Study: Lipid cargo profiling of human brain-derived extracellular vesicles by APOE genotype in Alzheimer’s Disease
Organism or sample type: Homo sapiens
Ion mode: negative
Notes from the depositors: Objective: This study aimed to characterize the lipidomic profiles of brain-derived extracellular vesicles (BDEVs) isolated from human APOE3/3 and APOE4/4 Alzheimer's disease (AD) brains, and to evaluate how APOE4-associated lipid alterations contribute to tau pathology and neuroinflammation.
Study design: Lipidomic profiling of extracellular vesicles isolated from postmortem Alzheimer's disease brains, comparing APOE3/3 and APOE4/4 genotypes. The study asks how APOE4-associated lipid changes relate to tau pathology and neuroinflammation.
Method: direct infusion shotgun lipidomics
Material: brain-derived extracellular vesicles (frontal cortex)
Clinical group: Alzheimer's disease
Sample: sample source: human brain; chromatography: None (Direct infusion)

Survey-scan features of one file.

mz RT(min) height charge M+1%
725.514 0.81 7.4e4 - -
973.840 0.82 8.9e4 - -
661.548 0.83 6.6e4 - -
753.564 0.85 9.3e4 - -
902.546 0.85 9.1e4 - -
851.528 0.85 8.4e4 - -
916.522 0.85 8.4e4 - -
878.632 0.85 8.3e4 - -
918.836 0.85 8.1e4 - -
808.668 0.85 8.1e4 - -
565.440 0.85 7.5e4 - -
804.569 0.85 9.3e4 - -
874.583 0.85 8.3e4 - -
592.363 0.85 7.3e4 - -
678.399 0.85 6.5e4 - -
805.522 0.86 7.9e4 - -
869.612 0.86 7.8e4 - -
838.595 0.87 9.1e4 - -
698.605 0.87 8.9e4 - -
871.535 0.87 8.3e4 - -
619.918 0.87 8.1e4 - -
860.537 0.87 7.9e4 - -
753.505 0.87 7.8e4 - -
782.569 0.88 9.3e4 - -
780.591 0.88 8.4e4 - -
740.539 0.88 7.5e4 - -
614.529 0.89 9.6e4 - -
851.564 0.89 9.5e4 - -
870.624 0.89 9.4e4 - -
886.510 0.89 9.0e4 - -
973.785 0.89 8.3e4 - -
739.005 0.96 9.5e4 - -
614.310 0.97 8.4e4 - -
814.598 0.97 7.7e4 - -
805.522 0.97 6.9e4 - -
562.315 0.97 6.6e4 - -
889.566 0.98 8.4e4 - -
661.548 0.98 7.2e4 - -
878.631 0.99 8.4e4 - -
715.306 0.99 8.3e4 - -
858.550 0.99 8.0e4 - -
779.562 0.99 7.6e4 - -
781.521 0.99 6.0e4 - -
833.632 1.00 9.4e4 - -
887.659 1.00 8.8e4 - -
813.585 1.00 8.7e4 - -
761.554 1.00 7.6e4 - -
737.997 1.01 8.8e4 - -
936.673 1.01 7.9e4 - -
660.555 1.04 8.4e4 - -
870.624 1.04 8.1e4 - -
860.943 1.04 8.1e4 - -
916.619 1.05 9.4e4 - -
584.519 1.05 8.9e4 - -
653.493 1.05 8.9e4 - -
614.529 1.05 8.9e4 - -
868.565 1.05 8.4e4 - -
830.593 1.05 6.6e4 - -
918.544 1.05 8.7e4 - -
861.680 1.05 8.4e4 - -
753.506 1.05 7.9e4 - -
631.211 1.05 7.8e4 - -
594.342 1.06 9.6e4 - -
671.596 1.06 9.5e4 - -
658.573 1.06 9.3e4 - -
851.659 1.06 8.7e4 - -
655.564 1.06 8.7e4 - -
872.534 1.06 8.7e4 - -
753.564 1.06 7.8e4 - -
754.517 1.06 7.4e4 - -
856.646 1.06 7.2e4 - -
894.544 1.08 7.5e4 - -
795.520 1.09 8.7e4 - -
740.539 1.09 8.2e4 - -
992.926 1.09 6.7e4 - -
872.641 1.10 8.8e4 - -
824.662 1.11 8.9e4 - -
793.559 1.11 8.7e4 - -
912.568 1.12 7.2e4 - -
700.603 1.12 7.7e4 - -
877.656 1.14 9.6e4 - -
658.573 1.14 8.7e4 - -
871.536 1.14 8.5e4 - -
761.554 1.14 8.4e4 - -
930.536 1.14 8.4e4 - -
787.737 1.14 7.7e4 - -
853.509 1.14 7.5e4 - -
874.583 1.15 8.2e4 - -
714.502 1.15 8.1e4 - -
889.568 1.15 6.8e4 - -
808.528 1.18 9.5e4 - -
753.506 1.18 7.1e4 - -
656.512 1.19 9.4e4 - -
949.567 1.19 9.3e4 - -
592.363 1.19 8.4e4 - -
622.373 1.19 7.7e4 - -
824.663 1.22 9.5e4 - -
845.612 1.22 9.1e4 - -
831.525 1.24 9.2e4 - -
698.624 1.24 8.8e4 - -
916.620 1.24 7.7e4 - -
861.680 1.25 8.8e4 - -
725.478 1.25 7.5e4 - -
894.544 1.25 7.4e4 - -
740.539 1.26 9.6e4 - -
796.601 1.26 9.6e4 - -
853.510 1.26 9.3e4 - -
828.509 1.26 8.9e4 - -
830.593 1.26 8.7e4 - -
973.785 1.26 8.5e4 - -
789.357 1.26 8.3e4 - -
779.562 1.26 7.9e4 - -
960.937 1.26 7.8e4 - -
886.510 1.26 7.6e4 - -
611.097 1.28 8.6e4 - -
930.536 1.29 8.7e4 - -
826.941 1.29 8.3e4 - -
716.299 1.30 8.2e4 - -
916.522 1.31 8.8e4 - -
604.173 1.31 6.4e4 - -
949.567 1.33 8.3e4 - -
614.529 1.34 9.4e4 - -
658.573 1.34 8.9e4 - -
965.562 1.34 8.3e4 - -
847.627 1.34 8.2e4 - -
866.521 1.34 7.9e4 - -
754.517 1.34 7.7e4 - -
628.565 1.34 6.6e4 - -
856.500 1.34 6.3e4 - -
872.641 1.35 9.3e4 - -
906.660 1.35 9.3e4 - -
614.311 1.35 9.1e4 - -
992.925 1.35 9.0e4 - -
627.477 1.35 8.8e4 - -
821.536 1.35 8.6e4 - -
902.547 1.35 8.3e4 - -
918.544 1.35 7.8e4 - -
828.539 1.35 7.2e4 - -
632.493 1.35 7.0e4 - -
783.537 1.35 6.5e4 - -
900.527 1.36 8.2e4 - -
553.278 1.36 6.4e4 - -
647.467 1.36 6.3e4 - -
698.624 1.39 9.3e4 - -
891.690 1.39 8.5e4 - -
763.511 1.40 8.1e4 - -
781.573 1.41 8.0e4 - -
899.530 1.41 7.2e4 - -
869.612 1.42 9.7e4 - -
886.511 1.42 8.6e4 - -
659.539 1.43 7.7e4 - -
650.368 1.43 7.0e4 - -
723.518 1.43 6.7e4 - -
658.573 1.44 8.0e4 - -
876.938 1.45 8.7e4 - -
668.380 1.45 7.8e4 - -
769.519 1.46 8.6e4 - -
870.516 1.46 7.9e4 - -
641.351 1.46 7.6e4 - -
960.937 1.46 7.1e4 - -
655.564 1.46 7.1e4 - -
828.539 1.46 6.1e4 - -
836.945 1.48 7.9e4 - -
715.305 1.48 6.2e4 - -
737.997 1.49 7.9e4 - -
872.640 1.49 6.6e4 - -
729.528 1.51 7.0e4 - -
819.553 1.53 9.5e4 - -
724.530 1.53 9.5e4 - -
611.097 1.53 9.2e4 - -
631.509 1.53 9.1e4 - -
687.274 1.53 9.0e4 - -
872.532 1.53 8.3e4 - -
799.532 1.53 7.1e4 - -
716.299 1.53 7.1e4 - -
714.502 1.53 9.5e4 - -
782.569 1.53 9.3e4 - -
856.500 1.53 8.8e4 - -
899.530 1.53 8.3e4 - -
881.502 1.53 6.9e4 - -
842.550 1.54 8.4e4 - -
854.521 1.55 8.7e4 - -
562.315 1.57 9.4e4 - -
698.624 1.57 7.5e4 - -
853.509 1.58 8.8e4 - -
756.556 1.58 8.7e4 - -
745.523 1.58 8.7e4 - -
653.493 1.58 8.3e4 - -
603.532 1.58 7.2e4 - -
723.518 1.58 7.2e4 - -
553.277 1.58 7.1e4 - -
973.785 1.58 6.8e4 - -
793.559 1.59 9.3e4 - -
614.529 1.59 8.1e4 - -
761.554 1.59 8.0e4 - -
614.311 1.59 7.9e4 - -
851.564 1.59 7.0e4 - -
918.543 1.59 6.3e4 - -
861.598 1.60 8.5e4 - -
765.553 1.60 6.6e4 - -
841.537 1.60 9.4e4 - -
681.525 1.60 9.1e4 - -
872.568 1.60 9.0e4 - -
949.567 1.60 8.2e4 - -
960.937 1.60 7.6e4 - -
854.556 1.60 6.1e4 - -
878.633 1.61 9.4e4 - -
619.918 1.61 8.6e4 - -
992.926 1.65 9.1e4 - -
876.938 1.65 8.9e4 - -
553.277 1.65 7.1e4 - -
622.373 1.66 9.5e4 - -
887.659 1.67 6.4e4 - -
800.509 1.67 9.6e4 - -
890.670 1.67 9.3e4 1 82
781.573 1.67 9.1e4 - -
671.595 1.67 8.5e4 - -
725.514 1.67 8.4e4 - -
819.633 1.67 8.3e4 - -
918.543 1.67 8.1e4 - -
816.614 1.67 7.6e4 - -
700.602 1.67 7.3e4 - -
851.529 1.67 6.9e4 - -
659.539 1.67 6.7e4 - -
660.524 1.69 7.7e4 - -
914.541 1.69 5.8e4 - -
594.342 1.71 9.5e4 - -
868.536 1.71 7.9e4 - -
779.562 1.71 7.7e4 - -
860.538 1.73 8.9e4 - -
830.592 1.73 8.6e4 - -
965.561 1.73 7.5e4 - -
852.644 1.73 6.7e4 - -
894.545 1.73 6.3e4 - -
839.642 1.74 7.4e4 - -
833.631 1.74 6.9e4 - -
872.568 1.74 6.8e4 - -
780.590 1.74 6.7e4 - -
752.534 1.75 9.3e4 - -
724.989 1.75 9.2e4 - -
916.522 1.75 8.6e4 - -
876.938 1.75 7.8e4 - -
729.528 1.75 6.5e4 - -
565.334 1.75 5.7e4 - -
973.785 1.76 7.9e4 - -
892.932 1.78 5.8e4 - -
821.536 1.79 9.0e4 - -
914.504 1.79 5.4e4 - -
845.632 1.80 8.7e4 - -
872.568 1.81 7.3e4 - -
854.522 1.83 9.6e4 - -
655.564 1.83 8.3e4 - -
725.477 1.83 8.0e4 - -
968.945 1.83 7.8e4 - -
851.529 1.83 7.2e4 - -
899.530 1.83 7.1e4 - -
628.565 1.83 7.0e4 - -
841.537 1.84 8.5e4 - -
755.580 1.84 7.5e4 - -
715.305 1.84 7.3e4 - -
596.357 1.86 7.2e4 - -
774.966 1.86 6.8e4 - -
810.946 1.86 6.3e4 - -
795.520 1.87 6.4e4 - -
756.556 1.87 9.3e4 - -
872.641 1.87 8.7e4 - -
614.529 1.87 8.3e4 - -
753.545 1.88 9.3e4 - -
866.521 1.88 9.2e4 - -
902.547 1.88 9.2e4 - -
868.565 1.88 9.2e4 - -
806.571 1.88 9.2e4 - -
760.949 1.88 9.1e4 - -
761.554 1.88 9.0e4 - -
754.517 1.88 9.0e4 - -
871.536 1.88 8.4e4 - -
647.467 1.88 8.1e4 - -
918.544 1.88 7.9e4 - -
915.526 1.88 7.8e4 - -
725.514 1.88 7.8e4 - -
653.493 1.88 7.7e4 - -
856.500 1.88 7.4e4 - -
620.943 1.89 5.9e4 - -
872.567 1.90 9.0e4 - -
821.536 1.90 7.6e4 - -
965.562 1.90 7.5e4 - -
861.598 1.90 6.9e4 - -
819.616 1.90 6.9e4 - -
960.937 1.91 9.1e4 - -
769.504 1.91 8.3e4 - -
614.310 1.93 7.7e4 - -
819.633 1.95 8.9e4 - -
816.614 1.95 8.5e4 - -
916.523 1.95 7.7e4 - -
845.632 1.95 7.4e4 - -
723.518 1.95 6.8e4 - -
729.528 1.97 9.0e4 - -
740.524 1.97 7.3e4 - -
973.785 1.98 7.8e4 - -
770.365 1.98 6.2e4 - -
887.659 1.98 6.2e4 - -
752.534 1.99 9.4e4 - -
856.500 1.99 8.9e4 - -
681.525 1.99 8.5e4 - -
769.519 1.99 7.4e4 - -
960.937 1.99 7.1e4 - -
756.556 2.00 8.2e4 - -
731.488 2.00 7.7e4 - -
594.342 2.01 8.0e4 - -
856.645 2.01 9.0e4 - -
753.505 2.01 7.6e4 - -
876.938 2.02 9.5e4 - -
661.548 2.02 7.9e4 - -
868.565 2.02 6.3e4 - -
841.537 2.03 7.9e4 - -
976.932 2.03 6.9e4 - -
851.564 2.04 8.8e4 - -
857.541 2.04 8.6e4 - -
833.631 2.05 7.5e4 - -
871.536 2.07 7.2e4 - -
614.311 2.08 9.6e4 - -
886.510 2.08 7.8e4 - -
687.274 2.08 7.7e4 - -
584.518 2.08 9.1e4 - -
658.573 2.08 9.0e4 - -
821.536 2.08 8.3e4 - -
619.918 2.09 7.9e4 - -
781.522 2.10 7.5e4 - -
851.660 2.11 8.9e4 - -
887.659 2.11 8.3e4 - -
867.522 2.11 6.8e4 - -
650.368 2.12 5.6e4 - -
822.634 2.13 9.7e4 - -
813.585 2.13 9.5e4 - -
868.564 2.13 9.1e4 - -
779.562 2.13 8.6e4 - -
761.555 2.13 8.5e4 - -
752.535 2.13 8.3e4 - -
819.633 2.13 8.1e4 - -
912.569 2.13 7.8e4 - -
632.493 2.13 7.4e4 - -
779.521 2.13 6.8e4 - -
793.559 2.15 9.1e4 - -
876.590 2.15 9.3e4 - -
769.519 2.15 9.2e4 - -
815.528 2.15 6.4e4 - -
795.520 2.18 7.8e4 - -
729.528 2.20 8.5e4 - -
782.568 2.20 8.2e4 - -
877.656 2.20 7.7e4 - -
571.498 2.21 6.7e4 - -
790.598 2.21 7.5e4 - -
584.518 2.22 9.5e4 - -
622.373 2.23 9.1e4 - -
805.522 2.24 9.0e4 - -
567.437 2.24 8.7e4 - -
916.522 2.24 8.7e4 - -
860.536 2.24 8.1e4 - -
715.306 2.24 7.7e4 - -
723.518 2.24 7.1e4 - -
856.499 2.25 8.4e4 - -
906.660 2.25 8.1e4 - -
653.493 2.25 7.9e4 - -
958.923 2.25 7.9e4 - -
804.956 2.25 7.3e4 - -
776.438 2.25 7.0e4 - -
891.671 2.26 8.6e4 - -
627.477 2.27 9.2e4 - -
795.520 2.27 9.1e4 - -
854.521 2.27 8.6e4 - -
668.379 2.28 7.2e4 - -
830.594 2.28 8.9e4 - -
631.211 2.28 7.2e4 - -
931.639 2.29 7.9e4 - -
867.523 2.30 6.7e4 - -
915.526 2.31 6.3e4 - -
681.524 2.31 6.1e4 - -
797.535 2.32 9.5e4 - -
764.538 2.32 8.8e4 - -
614.529 2.32 8.1e4 - -
661.548 2.33 5.7e4 - -
876.590 2.35 8.7e4 - -
737.997 2.35 8.2e4 - -
779.562 2.35 7.2e4 - -
874.583 2.35 6.7e4 - -
716.299 2.35 9.4e4 - -
566.443 2.35 9.2e4 - -
596.358 2.35 9.1e4 - -
586.279 2.35 7.5e4 - -
619.918 2.35 7.4e4 - -
988.846 2.35 7.3e4 - -
870.515 2.35 6.9e4 - -
594.342 2.35 6.9e4 - -
739.005 2.38 7.5e4 - -
725.939 2.38 7.5e4 - -
687.274 2.39 8.5e4 - -
906.660 2.39 8.1e4 - -
819.633 2.39 7.7e4 - -
891.690 2.39 6.5e4 - -
772.536 2.41 6.2e4 - -
